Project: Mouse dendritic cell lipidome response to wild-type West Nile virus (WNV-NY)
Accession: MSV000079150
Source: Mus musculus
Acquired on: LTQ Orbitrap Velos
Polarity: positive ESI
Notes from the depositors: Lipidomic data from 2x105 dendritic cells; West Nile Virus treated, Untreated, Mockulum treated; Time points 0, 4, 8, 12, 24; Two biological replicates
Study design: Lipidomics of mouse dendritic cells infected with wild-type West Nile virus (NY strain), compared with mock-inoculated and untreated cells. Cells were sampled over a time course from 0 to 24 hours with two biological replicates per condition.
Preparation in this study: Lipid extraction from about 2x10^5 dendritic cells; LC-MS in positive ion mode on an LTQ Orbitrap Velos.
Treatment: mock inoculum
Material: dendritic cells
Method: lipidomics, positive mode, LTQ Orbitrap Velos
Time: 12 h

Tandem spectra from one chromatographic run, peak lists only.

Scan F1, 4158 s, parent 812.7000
mass,Abundance
184.056,369
325.333,16
511.522,26
523.337,16
525.350,67
539.579,22
567.538,15
581.611,22
623.609,33
627.612,25
632.672,181
637.702,27
650.690,58
665.792,22
693.741,22
749.713,15
752.945,17
753.635,28
761.575,26
777.709,38
794.715,1000
795.800,89

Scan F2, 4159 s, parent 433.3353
mass,Abundance
85.068,458
99.135,293
127.085,615
148.987,213
195.115,56
245.069,40
275.123,1000
279.205,80
289.148,933
289.911,48
293.235,411
303.310,62
307.242,216
320.918,386
321.713,67
322.994,199
342.966,37
345.127,43
377.111,371
415.475,612
416.452,166
424.903,92

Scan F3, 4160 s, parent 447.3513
mass,Abundance
83.119,11
99.123,156
141.076,742
149.043,59
289.117,1000
307.179,444
308.068,13
429.501,20

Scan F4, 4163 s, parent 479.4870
mass,Abundance
111.109,11
125.079,11
153.082,11
163.153,11
167.104,10
181.116,10
205.165,10
223.141,17
237.171,14
251.223,11
265.201,16
279.263,13
293.261,12
307.358,12
321.274,13
405.416,172
407.428,41
425.443,1000
426.344,12
461.464,12

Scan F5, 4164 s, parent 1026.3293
mass,Abundance
236.989,139
311.179,16
371.118,11
459.211,11
533.360,10
681.268,33
755.247,69
893.916,16
976.468,140
977.275,1000
1007.994,20
1008.971,36

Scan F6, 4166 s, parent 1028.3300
mass,Abundance
237.098,61
653.110,16
683.228,24
697.454,11
755.348,20
756.244,13
757.133,23
788.686,10
799.837,13
972.415,10
978.061,92
979.238,1000
993.515,147
1009.945,25
1010.893,14

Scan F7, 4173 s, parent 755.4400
mass,Abundance
291.286,57
340.086,132
340.999,104
342.090,244
361.341,287
362.437,199
363.404,197
364.415,45
379.443,1000
380.372,447
381.352,765
382.191,61
449.516,43
472.428,42
519.568,48
579.706,54
614.652,144
692.006,56
696.671,105
712.713,55
737.608,664
738.596,939

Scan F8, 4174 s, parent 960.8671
mass,Abundance
309.318,134
335.266,23
355.165,23
406.287,33
423.084,24
434.249,20
441.111,23
632.480,22
633.602,32
680.641,35
690.105,21
691.428,27
707.231,28
833.119,19
884.511,33
897.988,27
900.909,41
903.381,59
925.719,272
926.832,20
943.165,185
943.840,1000

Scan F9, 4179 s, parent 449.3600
mass,Abundance
85.096,323
141.096,679
142.101,520
143.164,168
149.061,113
253.234,49
287.200,50
289.152,329
290.141,1000
291.143,905
292.053,65
307.218,142
308.161,324
309.160,323
351.340,51
353.320,45
389.366,108
392.867,82
413.365,51
431.522,440
432.324,86
433.119,54

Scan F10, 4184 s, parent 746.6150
mass,Abundance
184.013,1000
482.391,12
605.602,390
691.140,10
728.796,41
729.780,15

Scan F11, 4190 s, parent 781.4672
mass,Abundance
340.110,139
364.330,98
365.292,77
389.474,389
407.442,1000
451.549,67
452.662,53
480.525,67
506.901,58
508.547,84
522.603,109
536.511,56
564.563,78
587.550,68
640.714,203
721.536,78
722.611,54
725.682,81
746.657,205
762.780,151
763.865,386
764.629,395

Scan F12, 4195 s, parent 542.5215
mass,Abundance
115.090,86
129.046,61
143.136,23
157.139,31
277.266,17
383.208,18
410.299,17
437.407,221
451.553,623
465.463,1000
466.814,24
479.441,17
484.407,38
486.684,19
495.389,87
497.599,17
507.438,113
523.289,40
524.434,238
525.452,524
526.403,39
542.513,314

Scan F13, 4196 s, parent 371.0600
mass,Abundance
116.969,136
118.985,22
159.016,30
161.032,20
192.899,21
195.038,1000
237.085,10
252.957,19
268.952,82
295.005,18
311.000,107
329.010,142
353.047,50
371.058,80

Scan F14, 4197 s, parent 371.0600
mass,Abundance
129.010,20
147.028,22
161.031,27
194.948,196
203.026,20
237.106,19
241.206,14
252.813,12
259.126,60
268.862,35
286.896,19
294.933,114
299.210,17
310.929,76
313.026,13
328.191,21
329.005,1000
353.008,159
355.039,65

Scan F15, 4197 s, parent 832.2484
mass,Abundance
149.046,367
167.057,155
184.075,44
221.087,355
225.045,227
239.097,299
267.001,17
281.054,237
285.013,244
295.106,26
299.065,538
326.969,24
341.021,113
344.980,113
355.073,1000
359.032,319
373.083,24
400.989,81
415.041,256
418.999,80
429.093,69
489.060,26

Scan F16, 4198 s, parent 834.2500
mass,Abundance
149.046,535
167.057,234
184.075,246
221.086,461
222.087,109
225.045,303
239.097,363
281.054,272
285.012,266
299.064,621
300.065,226
301.061,252
344.979,108
355.073,1000
356.074,452
357.071,636
359.032,285
360.032,113
361.030,181
415.040,203
416.041,130
417.039,188

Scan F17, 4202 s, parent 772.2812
mass,Abundance
125.001,15
147.067,11
149.046,634
167.057,266
184.075,998
207.033,41
209.013,24
221.086,1000
223.066,15
225.045,865
227.025,38
239.097,800
281.054,251
285.012,38
295.106,359
299.065,576
313.117,74
355.073,157
359.031,31
369.125,157
429.093,14

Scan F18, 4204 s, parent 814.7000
mass,Abundance
183.960,1000
184.929,107
629.679,13
779.637,25
795.917,47
796.713,215
797.745,11

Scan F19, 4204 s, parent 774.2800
mass,Abundance
149.046,387
151.043,61
167.057,133
184.075,1000
185.080,44
221.086,458
222.087,97
223.082,104
225.045,405
226.046,82
227.041,104
239.097,390
240.098,92
241.094,99
281.053,102
283.052,43
295.106,128
297.103,46
299.064,225
300.065,78
301.062,98
355.074,43

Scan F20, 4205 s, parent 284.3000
mass,Abundance
102.106,32
116.149,30
124.157,27
129.154,42
142.134,29
151.140,30
152.177,31
158.101,161
165.214,30
170.033,27
171.185,36
178.110,54
186.152,33
214.209,28
227.205,50
228.236,57
248.256,76
249.234,597
256.190,260
266.257,306
267.201,1000
268.101,39

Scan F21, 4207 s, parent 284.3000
mass,Abundance
112.122,22
116.156,28
127.075,39
128.090,36
135.003,23
150.163,40
151.091,49
152.116,33
154.172,20
158.183,188
172.152,30
178.199,24
179.199,31
214.231,60
223.131,29
227.261,25
228.240,32
248.297,130
249.223,552
256.277,176
266.318,325
267.247,1000

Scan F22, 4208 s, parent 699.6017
mass,Abundance
167.215,11
269.295,33
296.090,15
357.239,480
369.224,11
375.267,135
385.324,25
411.375,15
429.297,1000
447.339,22
641.714,12
681.594,576
682.419,29

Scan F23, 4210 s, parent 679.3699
mass,Abundance
171.080,52
267.137,81
366.276,57
387.317,54
425.695,56
485.309,58
493.444,55
507.549,424
531.412,66
543.691,55
561.539,51
575.696,55
577.368,56
605.525,71
607.558,168
618.467,51
621.750,181
622.556,75
623.533,229
644.712,63
661.299,949
662.480,1000

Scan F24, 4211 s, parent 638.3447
mass,Abundance
147.117,13
217.007,14
283.266,53
295.114,12
311.297,49
337.026,43
338.031,30
393.089,86
394.094,59
469.121,14
470.126,26
525.185,80
526.187,278
581.247,155
582.251,1000
620.648,18

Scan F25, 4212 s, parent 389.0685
mass,Abundance
95.087,592
107.146,322
109.102,1000
118.026,293
123.118,488
145.152,324
166.947,331
169.824,365
264.035,339
276.944,319
278.220,448
332.972,338
366.729,386

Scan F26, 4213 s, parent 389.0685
mass,Abundance
122.099,32
213.207,50
221.871,25
229.222,25
245.189,32
275.185,32
297.365,25
315.207,55
316.253,27
321.166,28
326.299,36
333.301,79
342.784,25
344.176,35
346.317,61
348.291,26
352.380,26
353.395,50
354.388,38
369.750,28
371.189,1000
372.267,309

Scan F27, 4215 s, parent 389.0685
mass,Abundance
123.147,54
137.038,81
173.097,32
207.240,34
231.130,33
235.177,33
265.074,71
269.196,35
277.220,69
317.236,27
325.232,28
329.085,51
332.311,51
333.358,60
342.728,45
344.715,35
345.346,33
346.301,100
347.173,45
367.288,27
371.234,1000
372.210,344

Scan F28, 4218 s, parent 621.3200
mass,Abundance
159.042,14
215.077,38
223.056,14
241.152,79
243.146,21
271.171,143
279.039,55
281.236,17
309.320,155
310.360,36
335.137,183
337.337,176
338.346,27
355.383,55
433.156,119
453.116,43
509.175,404
509.834,13
564.078,14
565.224,1000
565.913,50
603.588,57

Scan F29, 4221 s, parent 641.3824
mass,Abundance
194.968,909
228.195,85
241.154,89
267.140,128
283.319,217
379.277,126
389.239,234
395.399,81
403.440,86
405.426,87
424.393,96
435.439,109
452.422,96
480.492,257
565.036,89
581.564,114
583.523,143
584.283,101
585.549,184
622.586,328
623.587,1000
624.567,553

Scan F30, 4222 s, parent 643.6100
mass,Abundance
138.913,851
441.061,789
570.182,1000
585.507,809
